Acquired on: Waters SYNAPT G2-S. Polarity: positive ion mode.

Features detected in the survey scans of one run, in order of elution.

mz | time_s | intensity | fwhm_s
239.059 | 319 | 7.1e2 | 44
399.160 | 319 | 5.0e2 | 52
279.861 | 319 | 3.5e2 | 33
213.920 | 319 | 3.1e2 | 28
143.959 | 319 | 3.0e2 | 43
224.096 | 319 | 2.9e2 | 36
188.937 | 319 | 1.8e2 | 20
253.141 | 324 | 1.6e3 | 20
268.909 | 324 | 1.6e3 | 87
299.126 | 324 | 1.4e3 | 16
133.064 | 324 | 9.8e2 | 20
130.966 | 324 | 9.0e2 | 132
331.207 | 324 | 8.0e2 | 23
167.917 | 324 | 7.6e2 | 132
131.950 | 324 | 5.5e2 | 152
250.899 | 324 | 5.1e2 | 135
184.884 | 324 | 4.7e2 | 87
309.936 | 324 | 3.4e2 | 124
174.127 | 324 | 2.7e2 | 72
149.906 | 324 | 1.9e2 | 51
115.054 | 328 | 1.3e3 | 23
125.986 | 328 | 1.3e3 | 206
141.958 | 328 | 1.2e3 | 193
245.893 | 328 | 8.6e2 | 117
142.966 | 328 | 8.3e2 | 128
117.959 | 328 | 5.1e2 | 52
110.008 | 328 | 3.6e2 | 84
103.955 | 328 | 3.1e2 | 79
152.985 | 328 | 2.8e2 | 56
135.992 | 328 | 2.8e2 | 97
269.908 | 328 | 2.5e2 | 52
222.958 | 328 | 2.5e2 | 61
182.962 | 328 | 2.4e2 | 49
157.084 | 328 | 2.1e2 | 31
425.140 | 332 | 1.4e3 | 28
295.165 | 332 | 6.6e2 | 20
345.185 | 341 | 1.1e3 | 33
269.135 | 344 | 8.9e2 | 20
309.186 | 347 | 9.1e2 | 28
209.116 | 347 | 7.6e2 | 32
179.068 | 347 | 5.0e2 | 61
267.173 | 352 | 1.5e3 | 33
236.167 | 352 | 1.0e3 | 35
289.104 | 352 | 5.5e2 | 24
211.147 | 356 | 1.8e3 | 21
199.148 | 356 | 1.7e3 | 21
183.116 | 356 | 1.7e3 | 17
117.070 | 356 | 1.7e3 | 17
235.168 | 356 | 1.6e3 | 33
143.085 | 356 | 1.5e3 | 17
169.101 | 356 | 1.5e3 | 17
165.069 | 356 | 1.4e3 | 54
157.101 | 356 | 1.4e3 | 37
185.132 | 356 | 1.3e3 | 86
197.131 | 356 | 1.2e3 | 62
173.095 | 356 | 8.5e2 | 41
195.117 | 356 | 7.5e2 | 29
217.157 | 356 | 7.1e2 | 33
449.139 | 356 | 6.7e2 | 20
293.135 | 361 | 1.6e3 | 17
435.160 | 361 | 1.5e3 | 20
265.141 | 361 | 1.4e3 | 20
217.122 | 361 | 1.2e3 | 37
201.126 | 361 | 1.2e3 | 57
149.059 | 361 | 4.6e2 | 64
273.166 | 364 | 6.2e2 | 44
177.054 | 364 | 6.2e2 | 37
339.177 | 364 | 4.8e2 | 28
115.054 | 369 | 1.8e3 | 74
203.069 | 369 | 1.4e3 | 37
215.142 | 369 | 7.1e2 | 29
277.104 | 369 | 4.4e2 | 32
429.170 | 372 | 1.5e3 | 25
233.153 | 372 | 1.1e3 | 89
363.176 | 372 | 1.0e3 | 29
135.080 | 372 | 9.5e2 | 74
185.115 | 372 | 7.6e2 | 57
239.088 | 372 | 7.2e2 | 35
195.137 | 376 | 1.8e3 | 12
281.134 | 376 | 1.7e3 | 20
219.101 | 376 | 1.4e3 | 24
109.101 | 376 | 1.3e3 | 71
177.127 | 376 | 1.0e3 | 89
309.130 | 376 | 7.4e2 | 33
171.116 | 381 | 1.6e3 | 20
435.196 | 381 | 1.6e3 | 32
263.162 | 381 | 1.4e3 | 54
129.069 | 381 | 1.2e3 | 79
201.163 | 384 | 1.2e3 | 89
189.126 | 384 | 1.0e3 | 74
401.211 | 384 | 1.0e3 | 37
243.136 | 384 | 8.9e2 | 37
221.152 | 389 | 1.7e3 | 71
123.116 | 389 | 1.5e3 | 37
299.234 | 389 | 1.1e3 | 29
427.192 | 389 | 1.1e3 | 54
163.111 | 389 | 9.7e2 | 41
177.163 | 389 | 6.1e2 | 29
141.069 | 393 | 1.9e3 | 20
511.247 | 393 | 1.5e3 | 45
293.172 | 393 | 1.2e3 | 41
239.162 | 393 | 1.1e3 | 49
303.156 | 393 | 1.1e3 | 41
147.079 | 393 | 9.8e2 | 74
231.137 | 398 | 1.9e3 | 29
309.166 | 398 | 9.8e2 | 49
221.154 | 401 | 1.5e3 | 29
203.179 | 401 | 1.2e3 | 20
237.184 | 405 | 1.8e3 | 37
118.065 | 405 | 1.8e3 | 74
483.217 | 405 | 1.8e3 | 16
353.245 | 405 | 1.6e3 | 16
301.214 | 405 | 1.6e3 | 20
173.132 | 405 | 1.5e3 | 66
289.177 | 405 | 1.5e3 | 17
371.255 | 405 | 1.3e3 | 20
273.183 | 405 | 1.2e3 | 49
175.111 | 405 | 1.0e3 | 74
249.184 | 405 | 1.0e3 | 32
291.156 | 405 | 8.8e2 | 57
307.187 | 405 | 8.3e2 | 44
231.173 | 405 | 8.1e2 | 32
509.232 | 405 | 7.5e2 | 37
277.177 | 405 | 6.6e2 | 37
351.177 | 405 | 5.3e2 | 57
203.142 | 410 | 1.7e3 | 69
193.121 | 410 | 1.5e3 | 66
353.192 | 410 | 1.4e3 | 46
487.227 | 410 | 1.4e3 | 29
119.085 | 410 | 1.3e3 | 79
144.991 | 410 | 6.5e2 | 44
135.116 | 413 | 1.7e3 | 57
175.147 | 413 | 1.6e3 | 61
207.173 | 413 | 1.4e3 | 29
149.132 | 413 | 1.3e3 | 61
349.197 | 413 | 5.5e2 | 50
337.197 | 413 | 5.4e2 | 32
232.996 | 418 | 1.7e3 | 20
651.366 | 418 | 1.7e3 | 25
435.195 | 418 | 9.0e2 | 17
309.204 | 418 | 7.4e2 | 17
429.240 | 422 | 7.2e2 | 12
205.121 | 422 | 6.6e2 | 17
523.283 | 422 | 3.5e2 | 32
344.187 | 426 | 1.8e3 | 45
331.265 | 426 | 1.0e3 | 12
259.094 | 426 | 7.6e2 | 17
271.240 | 426 | 7.4e2 | 28
331.188 | 426 | 6.9e2 | 15
431.235 | 426 | 5.0e2 | 24
479.270 | 430 | 1.7e3 | 25
308.205 | 430 | 7.8e2 | 33
303.230 | 430 | 6.0e2 | 32
464.281 | 430 | 5.1e2 | 15
191.143 | 430 | 3.0e2 | 28
269.187 | 430 | 3.0e2 | 23
245.152 | 433 | 6.0e2 | 31
225.147 | 438 | 1.3e3 | 40
515.274 | 438 | 3.4e2 | 20
156.890 | 438 | 3.3e2 | 59
117.959 | 442 | 9.1e2 | 69
297.184 | 442 | 8.9e2 | 28
315.193 | 442 | 3.3e2 | 20
279.155 | 446 | 3.9e2 | 16
149.022 | 450 | 1.4e3 | 20
270.278 | 450 | 1.3e3 | 15
275.160 | 450 | 4.3e2 | 48
351.251 | 450 | 4.3e2 | 36
215.089 | 450 | 1.6e2 | 48
449.247 | 454 | 1.6e3 | 20
323.181 | 454 | 1.1e3 | 16
493.274 | 454 | 9.0e2 | 20
179.106 | 454 | 9.0e2 | 24
137.964 | 454 | 4.9e2 | 91
142.983 | 454 | 2.8e2 | 33
280.095 | 454 | 2.7e2 | 79
209.153 | 454 | 2.6e2 | 59
317.172 | 458 | 1.0e3 | 15
277.176 | 458 | 5.0e2 | 20
153.065 | 458 | 4.2e2 | 43
133.929 | 458 | 3.4e2 | 67
537.298 | 458 | 3.3e2 | 39
319.187 | 458 | 1.5e2 | 28
176.118 | 461 | 2.0e2 | 20
228.267 | 466 | 1.1e3 | 16
184.885 | 466 | 8.1e2 | 28
132.055 | 466 | 3.4e2 | 69
110.008 | 466 | 2.1e2 | 36
271.151 | 466 | 1.7e2 | 28
300.325 | 469 | 1.3e3 | 16
230.141 | 469 | 2.9e2 | 44
207.175 | 469 | 2.0e2 | 16
293.171 | 474 | 5.6e2 | 24
303.192 | 474 | 4.9e2 | 16
116.970 | 474 | 4.7e2 | 43
233.078 | 474 | 4.6e2 | 52
265.176 | 474 | 4.5e2 | 13
245.880 | 474 | 4.5e2 | 51
145.954 | 474 | 4.4e2 | 28
174.089 | 474 | 4.3e2 | 76
